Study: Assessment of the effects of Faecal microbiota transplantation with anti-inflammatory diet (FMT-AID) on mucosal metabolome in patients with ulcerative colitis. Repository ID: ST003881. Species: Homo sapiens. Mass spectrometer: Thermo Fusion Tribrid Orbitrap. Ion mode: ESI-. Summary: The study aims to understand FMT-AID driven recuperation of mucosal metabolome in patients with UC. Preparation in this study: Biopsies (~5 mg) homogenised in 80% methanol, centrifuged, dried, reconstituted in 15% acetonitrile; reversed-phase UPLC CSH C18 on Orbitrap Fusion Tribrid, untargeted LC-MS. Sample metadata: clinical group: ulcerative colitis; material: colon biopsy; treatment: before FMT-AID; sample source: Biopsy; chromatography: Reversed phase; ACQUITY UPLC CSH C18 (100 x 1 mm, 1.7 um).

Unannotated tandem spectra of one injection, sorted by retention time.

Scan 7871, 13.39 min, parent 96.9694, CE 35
78.9585; 63.8
79.9568; 100.0

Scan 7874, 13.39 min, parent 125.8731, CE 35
63.5412; 100.0
66.6761; 88.5
73.0260; 88.1
82.8586; 92.8
90.9269; 93.4

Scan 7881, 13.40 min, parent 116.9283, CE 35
99.9252; 100.0
116.9278; 90.4

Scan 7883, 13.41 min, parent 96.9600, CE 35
78.9585; 24.0
79.9568; 38.7
96.9595; 100.0

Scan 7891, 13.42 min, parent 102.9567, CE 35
53.8415; 88.7
58.0481; 100.0
64.8579; 90.9
76.3406; 93.9
78.2970; 83.7

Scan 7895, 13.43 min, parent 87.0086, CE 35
65.8971; 61.3
87.0079; 100.0

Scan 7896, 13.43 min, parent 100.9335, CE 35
50.4293; 82.3
55.1712; 86.4
65.7867; 100.0
69.9923; 76.1
74.0025; 79.0
84.7437; 81.6
89.2477; 84.4
89.3752; 91.1
99.4302; 83.6

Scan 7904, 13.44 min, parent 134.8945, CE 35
92.0247; 16.2
96.9687; 6.8
99.9252; 21.3
99.9282; 5.1
134.8937; 100.0

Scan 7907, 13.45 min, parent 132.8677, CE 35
53.0314; 5.6
69.9893; 5.1
78.9585; 5.8
96.9689; 13.1
99.9250; 7.9
100.9252; 5.6
100.9330; 28.0
102.9313; 5.6
115.9200; 46.9
132.8671; 100.0

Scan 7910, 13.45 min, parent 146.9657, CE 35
61.9879; 100.0
70.0472; 8.0
71.0017; 7.2
102.9311; 25.8

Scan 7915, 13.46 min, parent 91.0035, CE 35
52.1994; 80.8
56.3309; 100.0
81.8914; 80.7

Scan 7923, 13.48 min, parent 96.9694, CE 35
78.9585; 54.3
79.9568; 100.0

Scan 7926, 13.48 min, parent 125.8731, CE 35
50.1638; 80.9
51.5161; 74.3
60.3031; 89.7
61.9208; 100.0
62.8931; 84.6
63.8109; 74.9
64.7775; 91.5
66.7828; 84.9
81.4871; 82.9
120.6771; 77.3

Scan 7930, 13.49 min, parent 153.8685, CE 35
55.0684; 10.7
66.0661; 10.2
82.0290; 28.8
106.8927; 11.4
141.9832; 10.1
148.8091; 17.6
148.8175; 9.4
148.8328; 10.3
153.8676; 100.0

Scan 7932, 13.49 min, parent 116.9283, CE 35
99.9251; 100.0
116.9278; 85.4

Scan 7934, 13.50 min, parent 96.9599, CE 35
78.9585; 23.7
79.9568; 37.2
96.9595; 100.0

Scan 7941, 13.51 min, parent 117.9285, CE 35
66.9155; 5.9
72.0646; 5.2
100.9252; 100.0
117.9279; 83.0

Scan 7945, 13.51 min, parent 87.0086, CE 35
60.6140; 39.6
87.0080; 100.0

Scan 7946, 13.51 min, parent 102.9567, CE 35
51.2631; 100.0
52.2090; 85.4
54.3680; 98.1
63.5598; 87.8
70.8532; 86.4
96.8633; 97.7
100.0239; 91.8

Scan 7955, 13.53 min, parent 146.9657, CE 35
57.0510; 5.8
61.9879; 100.0
100.9328; 6.2
102.9313; 21.7
102.9370; 7.1

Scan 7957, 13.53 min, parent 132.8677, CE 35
71.0129; 5.9
78.9582; 6.1
87.0281; 6.6
96.9689; 6.0
99.9249; 15.6
100.9330; 32.4
102.9313; 7.0
115.9201; 62.9
118.8819; 6.3
132.8671; 100.0

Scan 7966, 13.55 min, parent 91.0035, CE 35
50.8803; 73.4
50.8818; 79.1
60.5637; 72.3
64.0488; 82.7
64.8016; 76.6
67.5076; 90.9
71.1230; 100.0
72.6641; 76.7
75.6415; 74.7
82.1111; 86.9

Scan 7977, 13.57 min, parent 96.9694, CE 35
78.9585; 56.1
79.9568; 100.0

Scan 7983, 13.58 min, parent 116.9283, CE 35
99.9251; 100.0
116.9278; 92.3

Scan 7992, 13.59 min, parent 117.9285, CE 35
65.8876; 6.1
99.9251; 10.0
100.9253; 95.9
117.9280; 100.0

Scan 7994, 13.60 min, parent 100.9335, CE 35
50.3046; 93.9
53.3655; 93.9
57.2484; 88.5
58.8510; 100.0
72.7413; 91.9

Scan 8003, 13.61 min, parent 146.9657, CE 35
61.9878; 100.0
75.0235; 5.2
84.0695; 5.3
100.9326; 7.6
102.9312; 14.6
108.9148; 4.9
126.9597; 5.8

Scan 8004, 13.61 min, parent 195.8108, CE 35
160.8412; 100.0
164.8345; 4.4
191.8086; 4.5
195.8097; 30.1

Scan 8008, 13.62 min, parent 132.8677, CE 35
61.9205; 5.2
61.9804; 5.5
78.9583; 9.3
99.9251; 8.9
100.9330; 37.0
115.9200; 65.9
117.9373; 5.6
132.8671; 100.0

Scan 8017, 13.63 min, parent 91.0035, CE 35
65.3085; 100.0
66.8265; 80.0
77.4044; 88.3

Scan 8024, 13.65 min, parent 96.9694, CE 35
78.9585; 66.0
79.9568; 100.0

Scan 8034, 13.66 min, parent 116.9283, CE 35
99.9252; 100.0
116.9278; 86.5

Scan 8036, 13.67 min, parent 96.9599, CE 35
78.9585; 23.8
79.9568; 34.2
96.9595; 100.0

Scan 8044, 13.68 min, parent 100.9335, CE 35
52.3725; 100.0
59.5059; 89.2
67.0849; 88.8

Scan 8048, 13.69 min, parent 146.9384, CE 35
51.9528; 7.0
61.0288; 5.7
61.9879; 100.0
80.9636; 6.3
100.9253; 6.9
101.8863; 6.2
102.9313; 14.1
103.1107; 6.3
116.0207; 5.9

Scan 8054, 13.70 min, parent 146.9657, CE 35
56.9056; 5.7
61.9879; 100.0
88.9469; 5.8
89.0238; 7.2
102.9313; 14.7
102.9479; 7.3

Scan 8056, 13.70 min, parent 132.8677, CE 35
65.9605; 5.5
85.9445; 7.1
100.9331; 29.1
115.9200; 66.0
132.8671; 100.0

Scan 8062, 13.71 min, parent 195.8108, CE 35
102.9575; 4.9
114.8428; 5.0
160.8412; 100.0
195.8101; 28.0

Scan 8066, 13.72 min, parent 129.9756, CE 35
58.3110; 17.4
61.9879; 100.0
83.7254; 15.3
84.7893; 16.1
88.0396; 26.2
97.9305; 19.6

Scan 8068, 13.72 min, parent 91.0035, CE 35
50.9116; 92.2
54.8406; 100.0
79.0937; 97.0
85.5060; 94.1

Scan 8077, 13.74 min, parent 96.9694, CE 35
78.9585; 54.6
79.9568; 100.0

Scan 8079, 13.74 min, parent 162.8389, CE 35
53.0832; 11.1
84.0570; 10.6
144.1388; 9.7
160.0173; 10.8
162.8382; 100.0

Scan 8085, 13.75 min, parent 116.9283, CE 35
99.9252; 98.8
116.9278; 100.0

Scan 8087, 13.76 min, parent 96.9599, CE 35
78.9585; 19.2
79.9568; 36.4
96.9595; 100.0

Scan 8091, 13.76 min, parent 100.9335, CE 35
55.1180; 80.5
57.0299; 89.0
57.1212; 88.9
59.3191; 77.4
78.0432; 81.0
79.9571; 100.0
87.3555; 89.7

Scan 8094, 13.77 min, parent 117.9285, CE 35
68.1008; 8.2
70.0493; 8.3
78.9267; 7.6
99.9247; 11.5
100.9254; 88.2
101.9232; 8.0
102.8987; 8.6
117.9280; 100.0

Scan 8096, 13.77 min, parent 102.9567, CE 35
81.9405; 89.9
83.9396; 84.2
91.9906; 100.0
99.0480; 77.9

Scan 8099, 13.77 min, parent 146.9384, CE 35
61.9878; 100.0
65.0414; 6.1
100.9252; 7.2
102.9312; 16.5

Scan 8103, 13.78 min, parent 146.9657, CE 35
54.1618; 4.2
54.9936; 4.3
61.9878; 100.0
102.9312; 17.7
116.5869; 4.4

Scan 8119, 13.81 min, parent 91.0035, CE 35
63.3512; 84.4
66.2632; 93.5
70.9731; 100.0
71.2723; 88.2
72.9510; 92.5
75.3393; 89.0
85.7672; 86.1

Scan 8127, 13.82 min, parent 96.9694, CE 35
78.9585; 61.6
79.9568; 100.0

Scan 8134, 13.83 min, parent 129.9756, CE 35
55.1389; 17.3
58.0448; 14.9
61.9878; 100.0
71.1929; 13.2
88.0398; 36.5
116.5938; 17.2

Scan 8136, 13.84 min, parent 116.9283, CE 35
73.0289; 3.7
99.9251; 100.0
116.9278; 92.3

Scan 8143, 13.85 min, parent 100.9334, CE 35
58.7731; 93.0
75.7191; 93.7
77.1628; 100.0
93.1996; 88.5
96.9146; 91.3

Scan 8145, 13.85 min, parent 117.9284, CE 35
50.9066; 8.5
62.9021; 9.1
74.0329; 7.7
91.9568; 7.7
99.9250; 10.1
100.9254; 100.0
117.9280; 90.1

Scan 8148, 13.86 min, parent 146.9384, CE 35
59.0427; 4.6
60.9707; 5.2
61.9878; 100.0
82.0606; 5.0
92.9701; 5.8
100.9328; 5.5
102.9312; 15.1
123.0932; 5.4

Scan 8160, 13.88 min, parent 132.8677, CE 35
88.9613; 7.2
96.9687; 9.5
99.9250; 13.1
100.9254; 8.2
100.9330; 30.2
115.9200; 60.9
132.8671; 100.0

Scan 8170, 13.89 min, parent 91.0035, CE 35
54.8982; 72.2
57.2223; 72.4
58.8608; 81.6
59.2775; 100.0
66.8770; 81.4
67.9039; 77.3
73.7713; 73.5
77.0037; 70.5
82.5179; 74.6

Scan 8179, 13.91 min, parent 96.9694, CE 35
57.0082; 3.4
70.9639; 3.3
71.0190; 3.6
78.9585; 58.4
79.9568; 100.0

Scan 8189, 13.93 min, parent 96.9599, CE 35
78.9585; 22.8
79.9568; 32.4
89.0740; 1.1
96.9595; 100.0

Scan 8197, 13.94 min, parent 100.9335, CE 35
50.9033; 86.8
53.1427; 89.0
53.8466; 98.2
54.9586; 89.2
55.3447; 89.4
55.8947; 95.8
64.4685; 84.6
73.8509; 89.6
90.1601; 100.0

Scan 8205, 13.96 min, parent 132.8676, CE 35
89.1077; 8.4
100.9328; 24.9
115.9197; 26.5
132.8670; 100.0

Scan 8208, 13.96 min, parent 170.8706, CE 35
55.0385; 6.3
74.0671; 6.8
77.8977; 7.1
78.9584; 8.4
96.9593; 14.2
102.9560; 25.6
108.8936; 6.9
125.8725; 7.0
126.8803; 100.0

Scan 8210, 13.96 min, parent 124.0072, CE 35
59.7432; 83.6
82.4276; 100.0
112.2669; 85.4
120.9218; 89.1

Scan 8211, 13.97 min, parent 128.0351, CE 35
50.4516; 33.0
50.5312; 36.8
63.3620; 37.9
69.9139; 34.7
76.9309; 33.3
79.5367; 36.6
82.6943; 36.9
100.8057; 32.5
102.3412; 38.4
128.0346; 100.0

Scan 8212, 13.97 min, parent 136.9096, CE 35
54.0143; 21.8
87.8764; 18.7
93.0339; 100.0
103.0629; 23.0
133.0560; 24.8
133.9800; 20.2

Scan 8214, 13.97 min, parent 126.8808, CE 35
104.0010; 100.0
118.8896; 90.8
119.1220; 81.5

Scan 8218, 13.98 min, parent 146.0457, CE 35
72.0072; 15.2
83.9301; 16.0
99.9250; 29.8
101.9331; 100.0
110.9421; 14.3

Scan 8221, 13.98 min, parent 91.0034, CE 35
50.9554; 89.1
53.8304; 80.2
59.0918; 98.2
59.7699; 100.0
64.4792; 96.3

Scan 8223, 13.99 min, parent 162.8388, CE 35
68.0510; 12.2
68.9007; 10.2
78.9084; 11.7
98.1222; 11.5
156.0122; 13.2
162.8381; 100.0

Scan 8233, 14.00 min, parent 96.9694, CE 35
78.9585; 55.1
79.9568; 100.0
